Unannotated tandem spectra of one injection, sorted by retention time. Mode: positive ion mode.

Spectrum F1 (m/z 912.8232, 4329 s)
604.5402,34
605.5410,53
606.5504,63
607.5569,59
608.5599,28
626.5146,41
627.5200,51
628.5326,100
629.5343,62
630.5403,41

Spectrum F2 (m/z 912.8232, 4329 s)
563.6351,31
566.6478,51
567.6593,40
626.6430,26
627.6442,40
628.6497,26
629.6392,31
655.6648,21
895.1082,20
895.9257,100

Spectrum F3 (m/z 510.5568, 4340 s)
275.9719,3
316.9989,2
339.3813,3
353.3964,2
356.3870,49
357.3907,100
452.9732,15

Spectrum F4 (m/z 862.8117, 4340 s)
97.1005,51
109.1003,70
121.1007,48
135.1159,50
184.0731,82
296.3300,100
563.5063,44
590.6537,53
594.6537,57
844.9178,78

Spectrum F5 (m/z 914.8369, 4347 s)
565.6666,11
566.6191,32
567.6302,28
612.6136,6
613.6006,8
640.6495,6
641.6384,8
896.1038,5
897.1973,21
897.9018,100

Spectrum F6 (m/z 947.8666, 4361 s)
591.5172,38
592.6473,48
619.6595,100
620.6287,37
647.7111,27
648.6688,66
659.6156,22
660.7231,45
929.9792,48
931.0255,41

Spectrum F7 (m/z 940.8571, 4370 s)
95.0851,89
109.1008,58
111.1164,45
121.0333,41
123.1157,65
250.2467,45
655.5544,70
794.6121,42
855.7757,100
922.9682,57

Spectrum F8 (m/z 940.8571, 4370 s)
591.6819,38
593.6453,11
594.6891,25
595.6805,21
639.7267,5
641.6790,15
653.6979,6
654.6802,5
655.6858,8
923.8962,100

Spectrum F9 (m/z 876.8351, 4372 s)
575.5795,6
577.5927,100
579.6267,2
591.7180,2
603.6061,50
605.6093,5
841.9567,3
859.2018,4
859.8804,15

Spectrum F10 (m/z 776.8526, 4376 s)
183.0757,3
184.0671,3
195.1584,3
197.1340,3
211.2600,3
370.4044,13
392.2964,6
758.0463,7
758.9789,25
759.8755,100

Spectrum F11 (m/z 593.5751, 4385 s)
169.1008,31
183.1315,31
291.2555,31
307.2818,28
308.3282,40
309.2943,100
310.3788,64
325.2906,28
337.3422,28
575.4285,65

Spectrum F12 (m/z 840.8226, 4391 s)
109.1006,47
123.1165,67
184.0723,67
198.9347,30
307.3568,31
371.9684,32
399.4925,32
587.5945,47
756.5723,33
822.8728,100

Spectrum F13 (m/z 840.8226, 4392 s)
560.6709,13
566.5573,16
567.6076,9
585.5620,12
588.7435,20
780.8843,11
782.6719,11
822.8487,100
823.7748,44
824.7380,8

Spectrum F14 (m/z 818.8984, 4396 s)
506.5646,3
507.5676,1
534.5958,3
562.6269,8
563.6307,3
590.6582,3
591.6616,1
800.8940,5
801.8989,3
818.9028,100

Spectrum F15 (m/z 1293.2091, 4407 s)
680.7588,10
708.6661,43
709.8040,11
1041.8768,30
1205.2070,10
1231.5701,15
1232.6520,16
1233.3889,22
1275.2128,100
1276.2025,23

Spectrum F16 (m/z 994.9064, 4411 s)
611.7052,4
639.7010,4
647.7040,73
673.7492,5
721.8413,15
735.7291,5
934.8524,5
937.1475,5
977.1042,33
977.9948,100

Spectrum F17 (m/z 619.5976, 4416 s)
149.0769,8
183.2049,8
281.2242,11
323.3687,8
335.3448,12
345.4048,49
363.4129,100
373.4452,21
391.4692,36
601.4667,16

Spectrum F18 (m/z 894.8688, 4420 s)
151.9723,48
174.9547,49
184.0729,100
291.7469,51
308.2933,49
550.2293,47
565.0087,53
647.8362,52
824.2645,49
845.1472,47

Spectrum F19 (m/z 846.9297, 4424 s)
534.5955,4
535.5993,2
562.6268,1
590.6581,8
591.6613,3
594.6523,1
828.9257,4
829.9278,2
830.9315,1
846.9329,100

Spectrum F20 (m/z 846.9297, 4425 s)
534.8488,24
562.8835,4
590.9425,50
829.1447,100
830.1902,9

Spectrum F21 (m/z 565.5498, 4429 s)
281.2816,44
282.3522,15
299.3117,14
309.3484,50
327.3914,19
505.5016,27
507.3535,18
529.5089,16
547.4787,100
548.4905,61

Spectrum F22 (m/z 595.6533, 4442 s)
357.3992,100
577.5316,2

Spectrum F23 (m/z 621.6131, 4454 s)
169.2144,49
183.1448,51
197.1964,54
239.2361,46
297.2885,65
309.3239,46
365.4204,89
427.1835,48
565.3642,78
603.5723,100

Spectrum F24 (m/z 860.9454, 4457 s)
97.1006,5
111.1160,3
124.9997,3
184.0726,100
185.0763,18
186.0770,7
370.3656,6
594.6436,2
842.9442,3
860.9522,81

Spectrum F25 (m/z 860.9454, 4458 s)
183.1482,2
184.0506,3
197.1617,3
370.4503,6
575.6087,3
577.6635,2
589.5181,2
841.7864,3
842.9316,26
843.8920,100

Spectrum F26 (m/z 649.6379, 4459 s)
197.2302,11
375.4535,24
561.6707,12
587.7059,11
589.5940,25
591.5773,15
593.5304,40
613.5406,20
631.6600,100
632.7361,48

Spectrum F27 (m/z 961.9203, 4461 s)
578.6942,15
648.8210,15
661.7433,23
662.7464,56
674.8275,12
687.7582,35
688.7615,95
927.0255,19
943.7693,28
944.9633,100

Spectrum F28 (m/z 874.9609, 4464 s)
562.6268,6
563.6307,2
590.6583,4
591.6617,2
618.6898,4
619.6929,2
646.7209,1
856.9559,5
857.9590,3
874.9651,100

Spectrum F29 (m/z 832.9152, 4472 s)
183.9412,96
355.0338,19
356.1133,19
547.6265,10
561.5797,16
772.6141,18
773.6445,12
774.7342,12
814.9210,96
815.8964,100

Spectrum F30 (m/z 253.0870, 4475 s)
59.0858,17
168.9597,10
192.9834,63
195.0421,46
196.1738,29
207.1814,8
210.9624,98
217.1837,15
235.2085,100
236.1998,22

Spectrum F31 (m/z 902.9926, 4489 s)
590.8802,17
591.8351,5
603.6355,51
646.9302,8
885.0411,58
886.0389,100

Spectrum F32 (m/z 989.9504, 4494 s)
578.5750,50
603.4631,26
604.6213,62
606.7011,30
689.7827,46
690.7658,88
886.6569,24
901.8467,25
971.9109,100
972.9443,61

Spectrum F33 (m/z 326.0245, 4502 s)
222.9932,6
223.9774,6
224.9780,34
248.9725,3
265.0033,3
266.0048,42
266.9883,100

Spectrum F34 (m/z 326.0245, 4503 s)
266.0103,100
267.0685,33
268.2164,7
280.2336,8
284.2099,11
289.3085,9
290.1799,10
307.1808,42
308.1721,89
309.1962,25

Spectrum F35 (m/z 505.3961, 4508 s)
417.3681,6
429.3699,5
443.3874,6
445.2184,24
447.3184,18
463.4225,6
469.4132,9
487.4549,100
488.4705,22
497.1056,14

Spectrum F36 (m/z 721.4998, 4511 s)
184.0725,100
185.0753,10
199.8570,4
282.3119,10
302.6819,4
310.3492,7
409.3849,5
414.9262,4
612.9189,4
677.0636,5

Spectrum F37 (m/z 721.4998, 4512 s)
184.0624,18
272.2479,13
633.4051,12
661.4028,36
662.4686,17
663.6151,18
685.6946,15
702.5641,19
703.6031,100
704.6655,54

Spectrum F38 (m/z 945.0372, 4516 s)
782.4700,5
883.8091,4
884.8257,10
885.7627,4
886.9691,6
908.8018,7
909.8514,6
925.9288,6
927.0936,48
928.0237,100

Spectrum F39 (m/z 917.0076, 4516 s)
168.8357,4
184.0726,4
187.8704,3
259.9503,4
288.2088,4
483.7108,4
526.6514,4
598.3427,4
877.7839,4
917.0150,100

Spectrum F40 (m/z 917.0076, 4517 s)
356.3672,5
856.7136,16
857.8914,10
858.9761,11
859.9053,5
872.3098,5
881.8303,10
898.3688,6
898.9897,42
900.0459,100

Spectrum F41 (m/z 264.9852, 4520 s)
95.0848,3
221.9918,20
222.9758,100
223.9773,34
224.9783,6
241.9870,4
247.2409,8
247.9707,6
251.9821,4
264.9855,54

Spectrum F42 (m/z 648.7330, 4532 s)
648.9592,100

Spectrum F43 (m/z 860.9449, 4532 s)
184.0726,8
185.0763,2
282.3144,3
296.3300,6
300.3247,25
328.3563,2
352.3921,4
356.3870,17
842.9383,5
860.9482,100

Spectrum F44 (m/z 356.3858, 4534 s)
103.0327,3
225.2083,3
269.2297,3
271.1622,3
296.1303,5
297.0526,5
314.1622,3
320.2653,3
338.3523,100
339.3051,31

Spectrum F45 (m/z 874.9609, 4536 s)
575.6464,54
577.6329,41
601.7055,17
603.6360,33
814.9666,10
815.8047,16
816.9117,13
839.9102,14
856.8484,58
857.9926,100

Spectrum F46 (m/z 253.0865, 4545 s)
138.0668,7
151.0883,5
169.0615,9
192.9856,48
195.0797,24
196.1058,13
210.9606,100
217.2453,7
235.1410,71
236.1871,10

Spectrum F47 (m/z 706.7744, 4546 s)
183.9863,4
300.2857,100
328.3031,6
338.3844,13
580.4507,4
618.7446,3
646.5880,4
647.5986,4
688.7217,9
689.5981,8

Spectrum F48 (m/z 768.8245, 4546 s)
146.9815,1
184.0724,5
398.9933,3
516.8831,1
523.4738,1
563.5344,1
627.5337,1
709.5110,1
710.9136,2
768.8268,100

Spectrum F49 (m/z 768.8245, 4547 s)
184.0737,13
495.5327,22
509.5485,20
523.5745,25
627.5679,73
709.5823,94
710.8173,100
725.5991,15
750.7435,34
751.7032,45

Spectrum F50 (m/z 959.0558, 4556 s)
576.7242,10
603.8118,7
659.7688,15
898.2280,11
898.9938,11
899.8915,10
901.0140,30
923.5303,10
940.9111,41
942.0225,100

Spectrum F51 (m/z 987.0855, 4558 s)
687.8246,11
901.2469,10
926.7786,19
927.8792,26
929.0659,8
951.3316,8
957.5135,9
968.9108,33
970.0632,100
978.0712,8

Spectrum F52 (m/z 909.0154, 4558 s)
95.0854,6
184.0725,100
283.0144,5
400.9949,20
607.5562,10
625.5142,7
627.5222,8
674.9445,17
850.9699,7
855.8981,5

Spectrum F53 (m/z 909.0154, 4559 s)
607.6982,14
625.6477,12
626.6481,8
627.6401,22
635.6785,12
848.8027,9
849.8005,15
850.9857,100
890.8146,17
891.7166,29

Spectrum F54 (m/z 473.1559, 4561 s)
103.0747,10
116.9676,8
139.0724,4
195.0352,100
237.0820,77
315.0065,4
320.9676,4
361.1559,25
399.1975,6
417.2175,97

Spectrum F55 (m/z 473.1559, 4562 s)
195.0181,7
237.0781,100
399.4084,4
413.2425,7
415.2979,7
417.2874,67
437.5189,4
454.4653,8
455.4390,25
456.4446,7

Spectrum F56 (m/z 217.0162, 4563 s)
110.9733,8
115.0205,9
129.0281,4
155.0361,28
157.0149,100
157.9794,10
159.1726,10
173.0963,37
174.8381,16
199.0641,44

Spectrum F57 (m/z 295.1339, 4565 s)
123.0027,7
179.0526,10
233.1598,6
235.0263,15
237.1302,18
249.2175,8
253.1566,9
259.1989,11
277.1918,100
278.1923,14

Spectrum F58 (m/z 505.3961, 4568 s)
417.4571,7
443.4670,7
445.2918,20
446.3171,8
447.3278,18
469.4185,8
486.4865,8
487.4759,100
488.4397,24
497.0591,25

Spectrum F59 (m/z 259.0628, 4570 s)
159.0106,13
161.0814,15
199.1283,23
200.1520,11
201.1535,22
203.1288,19
217.0267,68
223.0764,16
241.0552,100
242.1480,23

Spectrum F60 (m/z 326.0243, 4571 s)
222.9934,6
223.9774,6
224.9780,34
248.9723,3
265.0035,3
266.0049,42
266.9884,100

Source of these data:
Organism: Homo sapiens
Mass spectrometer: LTQ Orbitrap Velos
Treatment: MERS-CoV expressing RFP infection
Time: 18 hours
Method: lipidomics, positive mode
Material: Calu-3 2B4 cells
Dataset: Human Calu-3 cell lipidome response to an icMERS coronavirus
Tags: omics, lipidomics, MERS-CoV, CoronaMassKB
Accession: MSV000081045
